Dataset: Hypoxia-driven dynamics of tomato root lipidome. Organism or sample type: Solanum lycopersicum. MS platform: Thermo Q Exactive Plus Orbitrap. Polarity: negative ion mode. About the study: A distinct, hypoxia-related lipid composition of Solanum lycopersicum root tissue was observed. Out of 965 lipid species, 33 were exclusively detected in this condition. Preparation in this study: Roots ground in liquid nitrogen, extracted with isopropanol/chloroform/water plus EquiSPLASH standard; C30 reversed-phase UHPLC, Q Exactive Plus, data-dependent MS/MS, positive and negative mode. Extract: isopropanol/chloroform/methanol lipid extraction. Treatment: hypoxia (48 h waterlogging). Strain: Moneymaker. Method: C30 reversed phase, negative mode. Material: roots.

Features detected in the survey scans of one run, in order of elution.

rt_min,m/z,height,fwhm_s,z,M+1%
29.17,823.7915,3.6e5,6,1,69
29.20,228.9054,4.8e5,222,-,-
29.20,116.9196,4.5e5,9,-,-
29.25,113.9875,6.4e5,22,-,-
29.25,113.0237,2.0e5,16,-,-
29.28,338.8576,1.1e5,98,-,-
29.30,117.9349,5.2e5,48,-,-
29.30,112.9803,2.1e5,39,-,-
29.30,112.9457,2.0e5,21,-,-
29.30,335.8560,1.2e5,85,-,-
29.33,145.0494,2.3e5,170,-,-
29.33,334.8547,1.8e5,103,-,-
29.33,212.8449,7.3e4,17,-,-
29.35,116.9195,5.6e5,16,-,-
29.35,113.0225,2.1e5,6,-,-
29.43,113.0229,2.1e5,18,-,-
29.53,851.8224,2.0e5,5,1,56
29.57,150.8884,1.3e5,107,-,-
29.63,333.8559,1.7e5,161,-,-
29.63,121.0281,1.6e5,879,-,-
29.63,330.8569,1.5e5,110,-,-
29.65,332.8548,9.4e4,97,-,-
29.68,117.9273,4.9e5,38,-,-
29.68,136.8904,3.9e5,187,-,-
29.71,336.8555,2.7e5,139,-,-
29.86,135.8935,1.5e5,130,-,-
29.89,117.9349,4.6e5,8,-,-
29.94,137.0232,1.1e5,835,-,-
30.02,113.0236,2.4e5,14,-,-
30.10,112.9448,1.9e5,30,-,-
30.15,113.9875,6.2e5,35,-,-
30.15,100.9446,1.1e5,100,-,-
30.18,210.8483,5.6e5,190,-,-
30.18,117.9349,4.3e5,7,-,-
30.18,113.0233,2.4e5,18,-,-
30.18,137.0344,8.2e4,64,-,-
30.18,182.8605,8.1e4,124,-,-
30.21,206.8501,5.7e5,171,-,-
30.21,153.8675,8.2e4,86,-,-
30.31,209.8492,5.8e5,179,-,-
30.31,103.0386,1.9e5,112,-,-
30.31,179.8594,7.3e4,126,-,-
30.34,208.8481,4.3e5,163,-,-
30.34,177.8591,1.3e5,130,-,-
30.34,174.8600,1.2e5,146,-,-
30.37,170.9432,9.6e4,533,-,-
30.42,214.8459,2.9e5,167,-,-
30.47,175.9803,6.9e4,185,-,-
30.55,321.8141,1.4e5,160,-,-
30.61,193.8148,7.8e4,90,-,-
30.61,139.0058,7.6e4,356,-,-
30.63,214.8509,3.5e5,164,-,-
30.63,299.9190,2.5e5,219,-,-
30.63,112.9802,2.1e5,37,-,-
30.66,211.8501,2.8e5,166,-,-
30.66,180.8586,1.9e5,179,-,-
30.66,146.9648,1.6e5,50,-,-
30.66,176.8581,9.0e4,110,-,-
30.68,112.9883,2.2e5,299,-,-
30.68,178.8581,1.3e5,127,-,-
30.68,213.8465,1.2e5,146,-,-
30.68,216.8480,1.2e5,168,-,-
30.68,179.8395,1.1e5,103,-,-
30.68,367.9064,1.1e5,199,-,-
30.68,211.8456,9.0e4,110,-,-
30.71,112.9455,2.1e5,61,-,-
30.71,181.8366,1.2e5,90,-,-
30.74,112.9803,2.3e5,51,-,-
30.74,113.0222,1.9e5,14,-,-
30.74,201.8014,1.5e5,97,-,-
30.74,165.0183,7.9e4,297,-,-
30.76,117.9350,4.1e5,65,-,-
30.76,319.8170,1.5e5,166,-,-
30.76,112.9440,7.5e4,17,-,-
30.90,145.0494,2.1e5,353,-,-
30.90,113.0238,1.8e5,6,-,-
30.98,232.9863,1.2e5,264,-,-
31.01,112.9459,2.1e5,22,-,-
31.24,273.8272,1.5e5,152,-,-
31.27,113.0237,2.0e5,12,-,-
31.32,286.8653,1.6e5,600,-,-
31.34,113.0228,2.4e5,29,-,-
31.34,275.8241,1.6e5,128,-,-
31.37,117.9349,4.2e5,8,-,-
31.42,289.8662,1.8e5,598,-,-
31.50,117.9349,4.4e5,13,-,-
31.50,119.1064,1.2e5,648,-,-
31.57,112.9804,2.5e5,30,-,-
31.60,112.9461,2.0e5,20,-,-
31.64,113.0220,1.5e5,5,-,-
31.68,290.8656,4.2e5,598,1,3
31.68,288.8649,3.1e5,583,-,-
31.68,227.9814,2.1e5,647,-,-
31.68,114.9327,2.0e5,359,-,-
31.71,287.8661,3.0e5,598,-,-
31.76,113.0230,2.9e5,22,-,-
31.76,258.8756,7.1e4,441,-,-
31.83,150.8884,1.0e5,82,-,-
31.95,112.9802,2.4e5,50,-,-
31.97,113.0229,2.7e5,17,-,-
31.97,439.8211,9.9e4,208,-,-
32.05,117.9349,4.4e5,17,-,-
32.06,150.8884,1.1e5,44,-,-
32.11,103.0386,1.9e5,75,-,-
32.15,112.9463,1.9e5,10,-,-
32.18,138.0184,1.9e5,202,-,-
32.30,117.9273,4.3e5,315,-,-
32.32,113.0234,2.3e5,8,-,-
32.32,103.0386,1.8e5,20,-,-
32.37,113.0227,3.0e5,8,-,-
32.37,112.9808,2.1e5,19,-,-
32.37,100.9245,1.6e5,174,-,-
32.39,136.8904,2.5e5,283,-,-
32.43,112.9804,2.6e5,52,-,-
32.46,112.9447,2.2e5,16,-,-
32.52,117.9349,4.6e5,20,-,-
32.58,112.9452,2.3e5,16,-,-
32.66,113.0224,2.8e5,13,-,-
32.66,112.9883,2.4e5,123,-,-
32.66,103.0386,2.0e5,12,-,-
32.79,112.9803,2.2e5,21,-,-
32.85,117.9349,4.5e5,5,-,-
32.85,112.9803,2.3e5,16,-,-
32.87,284.8670,2.6e5,594,-,-
32.87,113.0237,2.1e5,7,-,-
32.87,138.0184,1.9e5,130,1,10
32.97,113.0229,2.7e5,15,-,-
32.97,112.9443,1.5e5,8,-,-
33.00,150.8884,1.1e5,248,-,-
33.00,162.0186,1.1e5,809,-,-
33.07,113.0228,2.7e5,20,-,-
33.14,117.9349,4.1e5,5,-,-
33.16,116.9197,3.9e5,10,-,-
33.24,100.9446,1.3e5,234,-,-
33.34,527.8734,1.4e5,486,-,-
33.38,117.9349,4.3e5,16,-,-
33.40,112.9453,2.4e5,29,-,-
33.43,113.0240,1.5e5,8,-,-
33.47,112.9462,1.9e5,15,-,-
33.49,117.9349,4.5e5,10,-,-
33.49,112.9801,2.5e5,51,-,-
33.51,113.0229,2.7e5,19,-,-
33.51,194.0815,1.9e5,787,-,-
33.66,112.9448,2.4e5,17,-,-
33.66,113.0234,1.2e5,5,-,-
33.74,117.9349,4.2e5,11,-,-
33.74,113.0225,2.5e5,7,-,-
33.76,112.9806,2.2e5,45,-,-
33.81,113.0235,2.1e5,5,-,-
33.84,112.9445,2.1e5,4,-,-
33.86,117.9349,4.3e5,8,-,-
33.86,528.8742,7.0e4,306,-,-
33.90,160.8916,7.6e4,121,-,-
33.96,112.9456,2.4e5,14,-,-
33.96,112.9802,2.3e5,38,-,-
34.03,117.9349,4.2e5,19,-,-
34.03,117.9177,1.2e5,253,-,-
34.10,113.0233,2.5e5,14,-,-
34.12,112.9444,1.9e5,6,-,-
34.16,112.9808,1.9e5,20,-,-
34.20,113.0237,2.0e5,12,-,-
34.22,368.9614,7.4e4,277,-,-
34.26,116.9195,4.5e5,91,-,-
34.26,113.0227,2.8e5,13,-,-
34.29,459.8863,1.3e5,443,-,-
34.31,112.9799,2.6e5,20,-,-
34.34,112.9808,2.2e5,10,-,-
34.39,117.9349,4.0e5,8,-,-
34.50,158.9898,1.1e5,341,-,-
34.53,117.9349,4.1e5,4,-,-
34.62,100.9446,1.3e5,44,-,-
34.62,300.0676,1.1e5,475,-,-
34.64,272.0194,1.1e5,632,-,-
34.66,113.0229,2.8e5,34,-,-
34.71,112.9803,2.4e5,25,-,-
34.84,138.0184,1.8e5,32,-,-
34.84,100.9245,1.5e5,124,-,-
34.84,160.8916,6.8e4,42,-,-
34.88,117.9349,4.3e5,4,-,-
34.88,112.9803,2.5e5,27,-,-
34.92,112.9883,2.8e5,339,-,-
35.05,113.0228,2.6e5,8,-,-
35.07,112.9804,2.3e5,22,-,-
35.12,117.9349,4.1e5,7,-,-
35.12,113.0240,1.7e5,3,-,-
35.14,112.9459,2.2e5,5,-,-
35.22,117.9349,4.1e5,7,-,-
35.22,112.9802,2.2e5,16,-,-
35.24,116.9197,3.8e5,9,-,-
35.24,113.0226,2.8e5,10,-,-
35.28,112.9448,2.2e5,13,-,-
35.37,112.9803,2.6e5,24,-,-
35.38,117.9349,4.0e5,8,-,-
35.52,113.0222,1.6e5,4,-,-
35.54,116.9195,4.3e5,106,-,-
35.57,112.9443,1.6e5,7,-,-
35.58,117.9349,4.3e5,8,-,-
35.59,348.8856,8.3e4,382,1,15
35.63,112.9801,2.3e5,10,-,-
35.66,113.0224,2.6e5,7,-,-
35.69,158.9898,1.2e5,33,-,-
35.77,113.0229,2.6e5,10,-,-
35.80,112.9443,1.7e5,8,-,-
35.82,112.9802,2.5e5,27,-,-
35.82,112.9453,2.5e5,55,-,-
35.89,112.9462,2.0e5,26,-,-
35.94,113.0226,2.7e5,4,-,-
35.96,100.9446,1.3e5,194,-,-
36.00,117.9349,4.3e5,16,-,-
36.02,112.9804,2.4e5,11,-,-
36.04,113.0233,2.6e5,9,-,-
36.13,112.9441,1.3e5,9,-,-
36.13,158.9898,1.0e5,158,-,-
36.14,113.0222,2.1e5,9,-,-
36.19,145.0494,1.9e5,16,-,-
36.23,112.9800,2.6e5,9,-,-
36.28,103.0386,2.1e5,215,-,-
36.30,138.0184,1.8e5,86,-,-
36.33,112.9895,1.3e5,332,-,-
36.35,160.8916,9.3e4,91,-,-
36.38,112.9803,2.3e5,27,-,-
36.40,117.9349,4.4e5,18,-,-
36.44,112.9460,2.5e5,14,-,-
36.44,103.0386,1.8e5,10,-,-
36.55,113.0230,2.8e5,21,-,-
36.59,112.9808,2.9e5,8,-,-
36.63,117.9349,4.2e5,24,-,-
36.70,112.9449,2.5e5,17,-,-
36.73,215.0092,8.2e4,800,-,-
36.75,112.9804,2.4e5,30,-,-
36.76,103.0386,2.0e5,101,-,-
36.76,160.8915,8.8e4,32,-,-
36.87,112.9460,2.1e5,8,-,-
36.91,112.9802,2.2e5,15,-,-
37.00,113.0228,2.7e5,13,-,-
37.02,117.9349,4.2e5,6,-,-
37.02,116.9198,3.9e5,7,-,-
37.02,112.9799,2.2e5,10,-,-
37.04,150.8884,8.4e4,91,-,-
37.20,117.9349,4.0e5,11,-,-
37.24,112.9802,2.2e5,23,-,-
37.27,113.0234,2.7e5,15,-,-
37.27,112.9446,1.9e5,8,-,-
37.32,112.9808,2.2e5,16,-,-
37.33,112.9458,2.3e5,7,-,-
37.37,520.9098,1.9e5,203,-,-
37.41,413.8964,9.1e4,364,-,-
37.43,117.9349,4.0e5,14,-,-
37.44,112.9802,2.3e5,34,-,-
37.46,384.9353,5.9e5,348,-,-
37.46,113.0223,2.3e5,13,-,-
37.46,138.0184,2.0e5,107,-,-
37.65,112.9465,1.6e5,8,-,-
37.67,113.0227,2.7e5,15,-,-
37.73,117.9349,4.0e5,13,-,-
37.73,112.9802,2.4e5,15,-,-
37.78,112.9450,2.4e5,10,-,-
37.78,122.0233,7.0e4,619,-,-
37.81,117.9349,4.1e5,7,-,-
37.86,112.9461,1.9e5,9,-,-
37.90,112.9802,2.1e5,21,-,-
37.90,100.9245,1.4e5,99,-,-
37.96,117.9349,4.0e5,10,-,-
38.01,113.0225,2.6e5,14,-,-
38.09,112.9808,2.1e5,13,-,-
38.11,117.9349,4.0e5,9,-,-
38.11,112.9802,2.4e5,33,-,-
38.11,160.8916,9.8e4,58,-,-
38.20,103.0386,1.9e5,21,-,-
38.24,113.0228,2.8e5,15,-,-
38.25,117.9349,3.7e5,4,-,-
38.25,112.9804,2.3e5,18,-,-
38.27,113.0237,2.6e5,9,-,-
38.27,112.9465,1.6e5,9,-,-
38.32,134.8934,5.0e5,29,-,-
38.36,116.9197,5.3e5,7,-,-
38.36,249.9778,8.6e4,205,-,-
38.39,236.9299,5.5e5,12,1,5
38.39,233.9303,4.2e5,11,-,-
38.39,230.9312,4.0e5,9,-,-
38.39,114.9326,3.8e5,97,-,-
38.39,234.9291,3.5e5,14,-,-
38.39,131.9143,2.4e5,7,-,-
38.39,235.9307,2.3e5,9,-,-
38.39,235.9257,2.1e5,40,-,-
38.39,232.9296,2.1e5,9,-,-
38.39,204.9397,1.9e5,14,-,-
38.39,114.9884,1.9e5,127,-,-
38.39,452.9228,1.5e5,6,-,-
38.39,202.9389,1.3e5,33,-,-
38.39,201.9401,1.2e5,22,-,-
38.39,198.9410,1.1e5,16,-,-
38.39,161.8929,8.9e4,19,-,-
38.39,127.0363,8.2e4,8,-,-
38.39,164.8944,7.9e4,23,-,-
38.39,206.9419,7.6e4,16,-,-
38.39,157.0107,7.5e4,9,-,-
38.39,203.9403,6.9e4,12,-,-
38.41,316.9478,5.7e5,5,-,-
38.41,128.9582,4.0e5,8,-,-
38.41,176.9123,1.4e5,18,-,-
38.41,328.9038,1.3e5,6,-,-
38.41,329.9015,1.0e5,8,-,-
38.41,264.9344,9.9e4,6,-,-
38.41,226.9626,7.9e4,57,-,-
38.41,144.9774,7.1e4,20,-,-
38.41,196.9462,7.1e4,5,-,-
38.44,261.9141,3.1e5,8,-,-
38.44,260.9162,3.1e5,6,-,-
38.44,125.9275,1.3e5,6,-,-
38.44,118.9314,1.2e5,28,-,-
38.44,262.9117,1.1e5,8,-,-
38.44,160.9901,8.8e4,18,-,-
38.44,343.9949,8.7e4,10,-,-
38.47,114.9327,5.9e5,31,-,-
38.47,100.9245,4.4e5,21,1,7
38.47,118.9255,3.7e5,30,-,-
38.47,160.8916,1.4e5,26,-,-
38.47,118.9350,1.4e5,25,-,-
38.47,101.9227,1.2e5,39,-,-
38.47,161.9174,1.1e5,18,-,-
38.47,144.9160,1.0e5,11,-,-
38.47,235.0847,9.9e4,17,-,-
38.49,224.8798,4.6e5,18,-,-
38.49,221.8783,4.4e5,16,1,6
38.49,218.8774,4.0e5,18,-,-
38.49,190.8875,2.7e5,19,-,-
38.49,312.8363,2.6e5,10,1,28
38.49,162.8924,2.0e5,24,-,-
38.49,187.8880,1.9e5,18,-,-
38.49,184.8889,1.8e5,18,-,-
38.49,188.8869,1.7e5,19,-,-
38.49,159.8928,1.4e5,22,-,-
38.49,156.8937,1.3e5,19,-,-
38.49,186.8872,1.3e5,12,-,-
38.49,192.8896,1.3e5,16,-,-
38.49,189.8881,9.6e4,20,-,-
38.49,158.8920,7.7e4,23,-,-
38.49,326.8883,6.8e4,6,-,-
38.52,117.9177,4.0e5,13,-,-
38.52,332.8548,1.4e5,11,-,-
38.52,116.9685,7.9e4,26,-,-
38.55,274.8958,4.6e5,11,-,-
38.55,336.8555,3.6e5,14,1,11
38.55,333.8559,2.5e5,12,-,-
38.55,335.8560,1.8e5,11,-,-
38.55,275.8955,1.0e5,11,-,-
38.57,201.8583,2.9e5,18,1,7
38.57,216.8532,2.3e5,13,-,-
38.57,228.9054,2.2e5,22,-,-
38.57,330.8569,2.1e5,11,-,-
38.57,242.9055,1.6e5,11,-,-
38.57,228.8533,1.6e5,15,-,-
38.57,351.9069,1.4e5,13,-,-
38.57,198.8637,1.3e5,20,-,-
38.57,363.9435,8.6e4,19,1,36
38.57,202.8566,8.4e4,18,-,-
38.60,259.9006,6.0e5,20,-,-
38.60,117.9177,4.5e5,6,-,-
38.60,131.9143,3.6e5,12,-,-
38.60,335.9121,3.4e5,22,1,23
38.60,256.9062,2.9e5,20,-,-
38.60,130.9277,2.9e5,73,-,-
38.60,417.8757,2.9e5,17,1,43
38.60,159.9778,2.6e5,28,-,-
38.60,334.8546,2.6e5,14,-,-
38.60,244.8485,2.5e5,19,-,-
38.60,260.8988,1.8e5,18,-,-
38.60,134.9205,1.7e5,17,-,-
38.60,115.9149,1.2e5,12,-,-
38.60,115.8788,1.1e5,13,-,-
38.60,144.8655,9.1e4,15,-,-
38.61,144.9163,1.0e5,17,-,-
38.61,144.9167,9.3e4,22,-,-
38.61,260.8436,8.3e4,10,-,-
38.66,115.9590,9.0e4,6,-,-
38.67,134.9205,1.5e5,4,-,-
38.68,148.9378,1.3e5,77,-,-
38.68,115.8785,9.5e4,16,-,-
38.68,144.8652,8.5e4,4,-,-
38.68,128.9272,7.7e4,26,-,-
38.71,115.9152,1.0e5,16,-,-
38.71,102.9305,9.2e4,16,-,-
38.72,117.9177,4.2e5,7,-,-
38.72,148.9176,1.9e5,72,-,-
38.72,101.9399,1.5e5,32,-,-
38.72,144.9282,1.0e5,27,-,-
38.72,115.9603,9.7e4,8,-,-
38.72,144.9791,8.8e4,9,-,-
38.73,147.9200,2.0e5,23,-,-
38.74,131.9143,3.3e5,13,-,-
38.82,115.9149,9.0e4,5,-,-
38.85,115.9603,9.3e4,5,-,-
38.85,362.8754,8.7e4,38,-,-
38.85,113.0229,8.6e4,11,-,-
38.89,117.9177,3.8e5,9,-,-
38.93,144.9172,7.3e4,2,-,-
38.98,100.9245,2.8e5,8,-,-
38.98,115.9152,8.8e4,14,-,-
38.98,144.9166,8.6e4,14,-,-
